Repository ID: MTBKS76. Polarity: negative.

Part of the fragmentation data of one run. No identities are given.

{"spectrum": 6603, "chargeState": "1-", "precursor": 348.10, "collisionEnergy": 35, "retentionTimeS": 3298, "peakList": [[306.09,20],[305.02,165],[304.00,999],[292.87,31],[290.98,233],[207.96,132],[206.93,978]]}

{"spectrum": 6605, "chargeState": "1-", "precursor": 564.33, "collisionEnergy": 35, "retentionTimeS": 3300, "peakList": [[505.17,191],[504.21,999]]}

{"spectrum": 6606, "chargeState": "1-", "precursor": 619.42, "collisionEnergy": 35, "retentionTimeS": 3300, "peakList": [[601.38,255],[575.98,262],[573.21,999],[571.66,241],[571.03,220],[552.86,272],[550.33,304],[483.74,399],[482.83,311],[466.79,371]]}

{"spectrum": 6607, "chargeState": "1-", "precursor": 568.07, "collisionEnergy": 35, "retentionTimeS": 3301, "peakList": [[520.89,39],[508.84,34],[508.10,35],[507.29,82],[506.14,681],[504.47,52],[500.79,43],[347.87,999],[304.02,197],[207.12,163]]}

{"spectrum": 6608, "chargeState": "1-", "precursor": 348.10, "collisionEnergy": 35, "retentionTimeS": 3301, "peakList": [[305.12,192],[304.04,999],[292.84,31],[292.03,24],[290.88,264],[208.99,21],[208.10,100],[207.01,963]]}

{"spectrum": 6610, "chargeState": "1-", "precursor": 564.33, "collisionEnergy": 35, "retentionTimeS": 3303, "peakList": [[505.19,217],[504.23,999]]}

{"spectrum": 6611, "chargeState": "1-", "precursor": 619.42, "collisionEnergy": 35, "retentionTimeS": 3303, "peakList": [[574.00,999],[573.30,804],[571.58,176],[551.92,532],[550.71,323],[549.96,298],[485.42,176],[483.61,276],[466.95,245],[463.23,357]]}

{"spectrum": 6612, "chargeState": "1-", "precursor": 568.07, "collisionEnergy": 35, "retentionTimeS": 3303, "peakList": [[521.94,79],[507.23,94],[506.23,755],[505.37,84],[504.09,53],[500.62,34],[498.84,75],[347.92,999],[304.05,140],[206.99,182]]}

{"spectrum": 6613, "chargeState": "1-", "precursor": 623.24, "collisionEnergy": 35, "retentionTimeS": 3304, "peakList": [[592.08,267],[591.10,999],[551.15,254],[515.16,124],[471.24,169],[460.27,93],[442.09,129],[433.25,89],[432.11,302],[428.23,95]]}

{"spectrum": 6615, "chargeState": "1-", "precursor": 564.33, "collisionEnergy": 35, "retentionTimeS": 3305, "peakList": [[505.17,193],[504.21,999]]}

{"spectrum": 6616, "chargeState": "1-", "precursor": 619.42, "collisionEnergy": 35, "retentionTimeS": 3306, "peakList": [[574.74,708],[573.74,999],[552.35,148],[551.67,391],[550.58,447],[534.55,136],[529.03,186],[478.12,170],[459.53,149],[434.29,158]]}

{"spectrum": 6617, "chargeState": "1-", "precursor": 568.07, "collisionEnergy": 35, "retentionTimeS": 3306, "peakList": [[508.84,58],[507.27,86],[506.21,593],[505.04,146],[504.23,39],[500.40,50],[348.88,50],[347.94,999],[304.01,111],[207.03,214]]}

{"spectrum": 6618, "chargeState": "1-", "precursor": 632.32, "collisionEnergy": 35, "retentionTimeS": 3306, "peakList": [[588.92,561],[587.00,543],[584.80,637],[573.11,599],[572.06,839],[564.12,465],[562.85,477],[494.74,499],[490.83,999],[275.17,444]]}

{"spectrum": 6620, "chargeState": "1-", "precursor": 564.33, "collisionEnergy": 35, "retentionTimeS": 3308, "peakList": [[505.16,194],[504.15,999]]}

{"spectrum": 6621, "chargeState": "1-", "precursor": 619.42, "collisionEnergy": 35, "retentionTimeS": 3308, "peakList": [[573.54,965],[572.71,714],[571.67,999],[569.95,223],[557.44,255],[553.00,202],[551.72,675],[550.87,453],[484.06,220],[482.69,298]]}

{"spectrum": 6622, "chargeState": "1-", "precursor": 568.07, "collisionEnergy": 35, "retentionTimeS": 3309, "peakList": [[521.81,86],[510.63,66],[507.31,107],[506.32,436],[505.48,113],[504.31,95],[500.84,73],[347.85,999],[304.05,187],[207.06,215]]}

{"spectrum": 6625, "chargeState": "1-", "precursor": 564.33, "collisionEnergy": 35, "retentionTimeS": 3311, "peakList": [[505.27,208],[504.20,999]]}

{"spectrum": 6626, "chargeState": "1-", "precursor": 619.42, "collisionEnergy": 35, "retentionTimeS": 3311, "peakList": [[589.76,247],[574.01,712],[573.32,482],[572.57,415],[561.16,236],[551.93,801],[550.79,999],[483.88,525],[482.49,196],[207.13,199]]}

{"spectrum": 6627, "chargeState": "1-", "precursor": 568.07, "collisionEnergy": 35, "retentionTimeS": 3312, "peakList": [[521.76,174],[507.22,148],[506.23,649],[505.31,175],[504.23,85],[500.48,65],[348.94,58],[347.86,999],[304.00,210],[207.06,197]]}

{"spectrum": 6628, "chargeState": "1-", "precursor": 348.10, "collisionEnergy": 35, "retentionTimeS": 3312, "peakList": [[305.09,197],[304.00,999],[292.94,41],[290.88,245],[208.01,119],[207.03,922]]}

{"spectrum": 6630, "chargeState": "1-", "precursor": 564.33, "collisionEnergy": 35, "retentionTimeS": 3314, "peakList": [[505.18,221],[504.16,999]]}

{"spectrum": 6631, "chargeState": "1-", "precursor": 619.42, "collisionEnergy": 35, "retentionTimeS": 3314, "peakList": [[601.04,291],[587.56,196],[574.08,472],[573.28,999],[571.94,389],[552.76,482],[551.97,348],[551.04,380],[483.69,334],[482.71,259]]}

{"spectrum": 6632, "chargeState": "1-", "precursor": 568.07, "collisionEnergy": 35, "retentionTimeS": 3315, "peakList": [[521.87,40],[520.86,55],[507.29,45],[506.21,509],[505.18,121],[499.99,76],[347.83,999],[304.07,191],[218.88,106],[207.07,227]]}

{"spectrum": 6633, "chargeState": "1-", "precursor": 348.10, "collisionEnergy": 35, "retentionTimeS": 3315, "peakList": [[306.13,27],[304.97,172],[303.99,999],[292.91,59],[291.89,25],[290.84,225],[209.11,21],[208.01,102],[206.98,856]]}

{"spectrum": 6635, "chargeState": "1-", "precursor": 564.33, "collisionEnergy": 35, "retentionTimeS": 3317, "peakList": [[505.15,210],[504.21,999]]}

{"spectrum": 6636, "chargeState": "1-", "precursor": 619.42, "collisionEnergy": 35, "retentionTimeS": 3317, "peakList": [[599.06,121],[573.58,999],[571.27,110],[551.77,172],[550.84,172],[541.17,118],[483.70,516],[464.38,130],[437.33,121],[401.26,127]]}

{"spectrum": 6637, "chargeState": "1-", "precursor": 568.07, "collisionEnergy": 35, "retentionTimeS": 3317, "peakList": [[521.82,42],[520.94,53],[510.70,63],[507.33,100],[506.20,653],[505.18,43],[348.91,37],[347.86,999],[304.03,176],[206.99,210]]}

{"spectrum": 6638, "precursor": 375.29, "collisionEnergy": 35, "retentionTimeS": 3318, "peakList": [[375.39,124],[359.07,165],[332.82,199],[331.72,243],[330.69,999],[330.04,397],[328.91,259],[328.23,289],[307.73,121],[306.77,220]]}

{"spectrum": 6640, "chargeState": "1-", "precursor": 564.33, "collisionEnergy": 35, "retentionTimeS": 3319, "peakList": [[505.15,209],[504.19,999]]}

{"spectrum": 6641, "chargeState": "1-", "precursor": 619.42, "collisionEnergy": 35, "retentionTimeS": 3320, "peakList": [[617.40,155],[600.45,173],[574.48,320],[573.64,999],[571.87,212],[560.83,280],[550.91,378],[484.71,142],[483.60,399],[450.97,152]]}

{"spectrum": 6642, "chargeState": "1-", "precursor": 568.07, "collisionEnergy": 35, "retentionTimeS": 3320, "peakList": [[521.54,113],[507.36,89],[506.16,552],[505.19,81],[504.19,80],[498.63,59],[347.86,999],[304.04,120],[218.88,60],[206.99,205]]}

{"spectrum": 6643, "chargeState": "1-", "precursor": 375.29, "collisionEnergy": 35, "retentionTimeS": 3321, "peakList": [[375.49,249],[358.98,195],[333.08,217],[332.08,264],[330.80,999],[329.88,492],[328.83,583],[307.96,141],[284.82,110],[233.46,115]]}

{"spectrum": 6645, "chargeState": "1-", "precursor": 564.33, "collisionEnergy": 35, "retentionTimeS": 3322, "peakList": [[505.27,224],[504.19,999]]}

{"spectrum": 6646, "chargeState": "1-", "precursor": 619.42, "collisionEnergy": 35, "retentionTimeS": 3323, "peakList": [[573.77,982],[572.61,314],[571.65,999],[563.19,237],[551.67,518],[550.69,355],[549.66,279],[531.11,188],[483.56,426],[391.28,270]]}

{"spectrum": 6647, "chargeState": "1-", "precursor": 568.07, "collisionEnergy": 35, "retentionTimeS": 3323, "peakList": [[521.88,53],[510.19,49],[507.10,52],[506.27,466],[505.31,127],[349.10,41],[347.77,999],[304.10,211],[218.94,31],[207.03,153]]}

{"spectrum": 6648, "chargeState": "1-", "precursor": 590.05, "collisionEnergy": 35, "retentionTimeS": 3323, "peakList": [[543.73,208],[541.74,316],[532.89,289],[532.08,464],[522.81,812],[519.99,150],[449.92,306],[448.88,843],[304.05,999],[206.98,558]]}

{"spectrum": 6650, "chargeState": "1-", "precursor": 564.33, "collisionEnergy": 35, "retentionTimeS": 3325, "peakList": [[505.12,196],[504.16,999]]}

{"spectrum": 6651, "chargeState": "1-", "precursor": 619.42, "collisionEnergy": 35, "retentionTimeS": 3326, "peakList": [[573.82,999],[572.42,138],[559.78,136],[551.67,251],[550.50,306],[549.77,299],[545.70,177],[534.56,222],[483.33,202],[430.22,155]]}

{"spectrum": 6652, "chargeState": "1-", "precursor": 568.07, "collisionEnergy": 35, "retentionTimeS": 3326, "peakList": [[521.71,181],[507.23,108],[506.24,532],[505.28,162],[504.31,112],[500.87,77],[432.76,68],[347.83,999],[304.06,191],[207.01,233]]}

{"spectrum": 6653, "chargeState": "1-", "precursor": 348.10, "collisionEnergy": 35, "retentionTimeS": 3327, "peakList": [[305.01,177],[303.97,999],[292.89,28],[291.83,31],[290.86,259],[208.05,106],[206.99,991]]}

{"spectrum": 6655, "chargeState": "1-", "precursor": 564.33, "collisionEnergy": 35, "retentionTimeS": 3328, "peakList": [[505.26,196],[504.19,999]]}

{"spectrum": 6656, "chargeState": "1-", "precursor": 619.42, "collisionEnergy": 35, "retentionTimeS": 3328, "peakList": [[599.22,355],[574.59,412],[573.57,999],[572.33,269],[551.81,565],[550.66,280],[483.91,227],[482.82,282],[481.95,197],[447.15,244]]}

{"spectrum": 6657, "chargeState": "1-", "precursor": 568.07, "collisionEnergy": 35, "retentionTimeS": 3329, "peakList": [[508.29,79],[507.26,157],[506.22,535],[505.48,114],[504.24,76],[498.77,63],[484.77,62],[347.88,999],[304.10,187],[207.07,228]]}

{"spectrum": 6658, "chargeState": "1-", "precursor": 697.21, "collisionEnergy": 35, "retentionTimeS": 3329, "peakList": [[652.86,554],[650.48,528],[649.09,295],[640.82,540],[618.92,999],[600.42,614],[599.42,936],[593.01,592],[538.08,286],[348.00,412]]}

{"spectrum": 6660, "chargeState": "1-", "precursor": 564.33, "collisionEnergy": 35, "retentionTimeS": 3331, "peakList": [[505.18,226],[504.21,999]]}

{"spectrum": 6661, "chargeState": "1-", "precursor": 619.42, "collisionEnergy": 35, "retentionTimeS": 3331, "peakList": [[601.70,183],[573.96,999],[573.23,481],[571.81,259],[552.81,181],[551.87,678],[551.10,260],[483.77,150],[482.86,219],[481.81,185]]}

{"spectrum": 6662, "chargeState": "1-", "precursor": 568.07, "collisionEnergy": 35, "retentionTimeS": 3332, "peakList": [[521.84,72],[520.95,33],[508.33,67],[506.22,490],[505.59,162],[504.34,35],[347.89,999],[304.10,206],[218.87,36],[207.02,177]]}

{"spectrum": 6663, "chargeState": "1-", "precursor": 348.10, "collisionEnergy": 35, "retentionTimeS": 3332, "peakList": [[306.15,21],[305.07,171],[304.05,953],[292.84,29],[290.83,232],[208.08,110],[206.98,999]]}

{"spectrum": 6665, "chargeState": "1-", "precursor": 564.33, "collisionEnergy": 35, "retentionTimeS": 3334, "peakList": [[505.14,238],[504.18,999]]}

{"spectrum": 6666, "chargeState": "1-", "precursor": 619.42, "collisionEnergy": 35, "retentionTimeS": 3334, "peakList": [[576.07,175],[573.95,576],[572.22,178],[552.00,999],[550.61,710],[506.06,181],[483.23,163],[464.85,217],[317.01,162],[309.04,215]]}

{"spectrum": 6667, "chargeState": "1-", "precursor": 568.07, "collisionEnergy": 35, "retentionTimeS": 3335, "peakList": [[522.57,40],[521.76,42],[507.23,73],[506.20,489],[505.24,73],[500.84,40],[347.96,999],[304.07,85],[218.76,54],[207.05,137]]}

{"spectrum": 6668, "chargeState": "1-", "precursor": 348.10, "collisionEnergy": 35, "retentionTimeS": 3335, "peakList": [[305.02,158],[303.97,999],[292.90,25],[291.83,26],[290.82,254],[208.09,114],[207.02,935]]}

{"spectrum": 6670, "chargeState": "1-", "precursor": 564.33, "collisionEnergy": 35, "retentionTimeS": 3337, "peakList": [[505.19,243],[504.22,999]]}

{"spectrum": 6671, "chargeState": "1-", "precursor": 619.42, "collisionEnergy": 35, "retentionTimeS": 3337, "peakList": [[601.34,509],[591.83,235],[573.76,620],[573.09,807],[571.53,499],[551.96,999],[551.22,487],[455.08,339],[401.17,277],[260.88,314]]}

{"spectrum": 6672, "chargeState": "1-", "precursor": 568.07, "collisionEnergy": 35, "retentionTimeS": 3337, "peakList": [[522.89,38],[522.05,53],[507.16,104],[506.17,692],[505.17,107],[498.41,39],[432.44,39],[347.86,999],[304.04,188],[207.02,182]]}

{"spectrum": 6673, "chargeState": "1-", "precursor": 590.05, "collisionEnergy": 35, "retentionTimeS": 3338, "peakList": [[542.55,321],[541.91,337],[532.93,255],[531.95,662],[522.71,840],[519.65,231],[449.84,203],[448.79,999],[304.05,782],[207.10,445]]}

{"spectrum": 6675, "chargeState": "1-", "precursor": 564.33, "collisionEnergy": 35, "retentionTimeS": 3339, "peakList": [[505.18,221],[504.19,999]]}

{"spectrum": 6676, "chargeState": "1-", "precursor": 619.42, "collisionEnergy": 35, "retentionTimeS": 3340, "peakList": [[600.26,310],[574.66,241],[573.72,999],[572.69,531],[571.56,173],[556.15,224],[552.60,381],[501.20,157],[481.41,226],[445.01,161]]}

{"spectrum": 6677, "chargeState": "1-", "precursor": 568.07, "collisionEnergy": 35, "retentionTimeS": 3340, "peakList": [[521.92,46],[507.22,105],[506.26,579],[505.30,66],[501.00,65],[500.04,42],[348.82,52],[347.78,999],[304.08,219],[207.04,186]]}

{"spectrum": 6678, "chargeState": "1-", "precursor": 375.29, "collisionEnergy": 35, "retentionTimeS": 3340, "peakList": [[375.28,124],[359.09,122],[356.73,104],[332.92,150],[332.09,272],[330.73,999],[329.85,161],[328.71,445],[307.62,109],[289.94,116]]}

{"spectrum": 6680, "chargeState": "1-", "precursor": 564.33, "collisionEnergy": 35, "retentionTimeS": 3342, "peakList": [[505.19,228],[504.17,999]]}

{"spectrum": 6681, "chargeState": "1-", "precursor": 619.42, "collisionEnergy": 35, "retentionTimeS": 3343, "peakList": [[574.84,320],[573.75,999],[571.58,315],[551.69,611],[549.56,364],[497.45,197],[482.68,369],[464.89,185],[445.15,238],[350.55,191]]}

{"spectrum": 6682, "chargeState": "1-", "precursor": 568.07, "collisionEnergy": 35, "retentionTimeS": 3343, "peakList": [[521.70,61],[508.81,40],[507.27,93],[506.05,404],[504.36,70],[500.67,57],[347.88,999],[304.06,94],[218.88,41],[207.05,228]]}

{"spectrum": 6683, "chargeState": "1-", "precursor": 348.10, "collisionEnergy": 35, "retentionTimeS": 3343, "peakList": [[305.02,159],[303.98,981],[292.01,22],[290.88,282],[208.02,111],[206.97,999]]}

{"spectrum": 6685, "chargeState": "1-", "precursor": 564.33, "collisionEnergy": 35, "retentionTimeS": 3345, "peakList": [[505.14,230],[504.14,999]]}

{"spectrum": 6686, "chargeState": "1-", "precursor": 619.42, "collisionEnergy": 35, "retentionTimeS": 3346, "peakList": [[574.89,240],[573.86,819],[572.91,530],[571.70,228],[551.76,999],[550.53,824],[484.08,229],[482.96,281],[463.20,253],[376.07,220]]}

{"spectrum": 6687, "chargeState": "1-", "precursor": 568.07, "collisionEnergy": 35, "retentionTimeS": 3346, "peakList": [[521.41,112],[507.29,104],[506.24,639],[505.21,147],[504.38,44],[348.89,39],[347.86,999],[304.11,197],[218.99,65],[207.01,301]]}

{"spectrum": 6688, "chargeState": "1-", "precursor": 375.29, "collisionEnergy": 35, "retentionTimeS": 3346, "peakList": [[332.92,237],[330.86,999],[329.87,273],[328.93,453],[316.78,112],[306.84,151],[305.71,165],[290.68,137],[289.08,132],[239.14,130]]}

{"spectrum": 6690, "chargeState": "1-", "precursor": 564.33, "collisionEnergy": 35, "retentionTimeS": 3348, "peakList": [[505.22,216],[504.19,999]]}

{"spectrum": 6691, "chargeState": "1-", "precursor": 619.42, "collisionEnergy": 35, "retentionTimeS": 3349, "peakList": [[599.93,165],[574.79,513],[573.86,999],[572.75,405],[551.02,891],[522.95,155],[465.27,173],[442.59,155],[411.18,167],[354.86,149]]}

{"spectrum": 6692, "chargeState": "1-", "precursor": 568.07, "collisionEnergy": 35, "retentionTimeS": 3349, "peakList": [[550.14,50],[507.17,82],[506.12,534],[504.39,67],[500.17,56],[348.74,44],[347.88,999],[303.98,150],[218.87,65],[207.03,193]]}

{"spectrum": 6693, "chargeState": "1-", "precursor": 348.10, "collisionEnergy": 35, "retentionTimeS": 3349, "peakList": [[305.01,190],[304.07,967],[292.96,36],[291.90,21],[290.88,270],[207.99,132],[206.97,999]]}

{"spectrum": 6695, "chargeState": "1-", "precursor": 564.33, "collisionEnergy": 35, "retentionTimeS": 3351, "peakList": [[505.21,257],[504.14,999]]}

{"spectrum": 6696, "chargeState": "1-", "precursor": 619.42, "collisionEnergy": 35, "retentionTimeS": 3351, "peakList": [[601.40,187],[573.84,999],[572.97,469],[551.78,597],[550.86,320],[549.75,249],[504.37,185],[482.65,490],[466.84,209],[462.98,293]]}

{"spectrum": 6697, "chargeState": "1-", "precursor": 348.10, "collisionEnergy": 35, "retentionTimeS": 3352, "peakList": [[306.01,25],[305.01,197],[304.00,999],[292.92,45],[290.82,251],[207.99,116],[207.01,914]]}

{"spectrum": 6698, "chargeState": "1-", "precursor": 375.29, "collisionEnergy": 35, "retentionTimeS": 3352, "peakList": [[375.48,232],[357.62,128],[332.02,237],[330.82,999],[329.98,470],[328.95,827],[328.23,224],[305.78,295],[290.92,330],[285.00,117]]}

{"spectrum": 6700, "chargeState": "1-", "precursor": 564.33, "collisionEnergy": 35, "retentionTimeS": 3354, "peakList": [[505.19,216],[504.17,999]]}

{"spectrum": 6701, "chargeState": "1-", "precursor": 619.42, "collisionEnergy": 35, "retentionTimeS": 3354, "peakList": [[573.72,999],[551.75,491],[550.64,517],[549.87,248],[530.36,179],[483.98,231],[481.55,200],[446.85,320],[415.91,183],[352.77,222]]}

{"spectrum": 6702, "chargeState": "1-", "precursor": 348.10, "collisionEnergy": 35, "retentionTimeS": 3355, "peakList": [[306.01,25],[304.98,218],[304.04,975],[292.87,28],[292.04,27],[290.86,297],[207.94,166],[206.93,999]]}

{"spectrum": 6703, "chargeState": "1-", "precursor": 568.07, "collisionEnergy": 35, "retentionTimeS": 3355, "peakList": [[521.71,100],[520.61,44],[507.17,94],[506.21,504],[505.23,99],[504.29,47],[347.82,999],[304.16,133],[218.82,66],[206.99,179]]}

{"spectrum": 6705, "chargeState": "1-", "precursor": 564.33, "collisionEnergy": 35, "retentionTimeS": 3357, "peakList": [[505.18,201],[504.23,999]]}

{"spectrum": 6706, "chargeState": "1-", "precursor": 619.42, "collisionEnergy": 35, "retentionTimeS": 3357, "peakList": [[601.11,218],[575.60,290],[573.79,999],[572.94,336],[551.73,580],[550.61,901],[549.87,221],[549.18,155],[482.65,535],[474.28,235]]}

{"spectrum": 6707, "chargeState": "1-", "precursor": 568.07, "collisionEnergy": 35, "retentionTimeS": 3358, "peakList": [[553.04,36],[523.03,57],[521.98,35],[507.24,47],[506.21,497],[505.19,71],[500.92,61],[347.75,999],[304.05,81],[206.92,167]]}

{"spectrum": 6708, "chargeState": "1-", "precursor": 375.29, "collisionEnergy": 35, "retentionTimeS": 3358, "peakList": [[374.96,319],[373.53,138],[332.83,113],[331.87,185],[330.73,999],[329.82,391],[328.79,553],[328.17,127],[316.67,134],[231.87,110]]}

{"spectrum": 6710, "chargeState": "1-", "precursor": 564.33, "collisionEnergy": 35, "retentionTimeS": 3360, "peakList": [[505.26,233],[504.21,999]]}

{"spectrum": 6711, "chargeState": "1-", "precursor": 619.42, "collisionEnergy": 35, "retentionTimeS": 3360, "peakList": [[601.69,217],[573.74,999],[571.71,257],[552.56,273],[551.82,483],[550.83,645],[532.89,352],[531.81,185],[483.84,435],[482.51,189]]}

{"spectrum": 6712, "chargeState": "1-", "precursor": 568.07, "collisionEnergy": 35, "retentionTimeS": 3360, "peakList": [[523.14,38],[521.73,102],[507.04,150],[506.13,371],[505.30,170],[349.04,47],[347.89,999],[304.00,184],[218.89,35],[206.94,183]]}

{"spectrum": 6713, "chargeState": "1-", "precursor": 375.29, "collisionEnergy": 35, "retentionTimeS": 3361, "peakList": [[373.23,197],[356.29,169],[331.86,500],[330.85,999],[329.80,314],[328.87,460],[316.90,245],[305.92,255],[288.61,187],[248.15,154]]}

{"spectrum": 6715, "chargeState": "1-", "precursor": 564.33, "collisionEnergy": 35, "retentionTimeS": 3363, "peakList": [[505.19,249],[504.19,999]]}

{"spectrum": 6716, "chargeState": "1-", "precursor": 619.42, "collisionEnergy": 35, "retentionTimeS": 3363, "peakList": [[601.20,385],[575.55,262],[574.20,393],[573.18,999],[571.83,443],[551.74,523],[550.59,305],[549.87,635],[482.79,249],[464.64,272]]}

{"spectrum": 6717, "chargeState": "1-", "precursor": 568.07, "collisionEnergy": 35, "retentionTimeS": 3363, "peakList": [[522.84,79],[521.75,57],[507.35,59],[506.24,590],[505.23,104],[498.90,37],[484.68,42],[347.85,999],[304.11,217],[207.10,264]]}

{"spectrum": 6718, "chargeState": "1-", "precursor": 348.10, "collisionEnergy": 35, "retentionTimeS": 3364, "peakList": [[305.01,170],[304.02,934],[292.84,30],[290.82,252],[209.14,20],[208.09,116],[207.01,999]]}

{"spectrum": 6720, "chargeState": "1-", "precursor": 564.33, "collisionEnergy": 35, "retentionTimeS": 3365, "peakList": [[505.21,206],[504.13,999]]}

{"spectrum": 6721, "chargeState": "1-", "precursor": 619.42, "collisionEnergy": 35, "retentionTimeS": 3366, "peakList": [[599.48,304],[573.99,999],[573.27,264],[571.63,371],[551.50,539],[550.63,581],[484.28,275],[483.44,534],[397.85,311],[365.23,169]]}

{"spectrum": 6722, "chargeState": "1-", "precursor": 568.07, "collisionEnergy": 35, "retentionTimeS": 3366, "peakList": [[534.03,44],[521.82,44],[521.01,55],[508.30,38],[506.30,271],[505.69,79],[500.40,50],[347.86,999],[304.08,166],[207.04,213]]}

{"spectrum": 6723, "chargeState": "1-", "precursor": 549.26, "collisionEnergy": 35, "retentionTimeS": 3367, "peakList": [[504.82,226],[504.09,177],[503.41,366],[502.45,192],[486.90,72],[481.82,93],[480.75,185],[479.96,299],[394.56,84],[218.84,999]]}

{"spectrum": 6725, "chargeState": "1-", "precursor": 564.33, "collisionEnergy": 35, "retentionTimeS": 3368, "peakList": [[505.23,233],[504.16,999]]}

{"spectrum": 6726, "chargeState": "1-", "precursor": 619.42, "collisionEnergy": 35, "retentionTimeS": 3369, "peakList": [[577.12,262],[575.11,397],[574.17,537],[573.34,228],[551.92,612],[550.81,445],[483.06,999],[482.08,215],[464.95,235],[342.06,207]]}

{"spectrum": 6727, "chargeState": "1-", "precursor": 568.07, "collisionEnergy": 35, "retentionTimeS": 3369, "peakList": [[522.95,59],[522.01,54],[521.08,56],[508.32,77],[506.16,573],[505.18,52],[490.20,49],[347.91,999],[304.09,161],[207.05,220]]}

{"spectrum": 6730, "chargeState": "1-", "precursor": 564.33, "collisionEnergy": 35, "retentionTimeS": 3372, "peakList": [[505.18,228],[504.17,999]]}
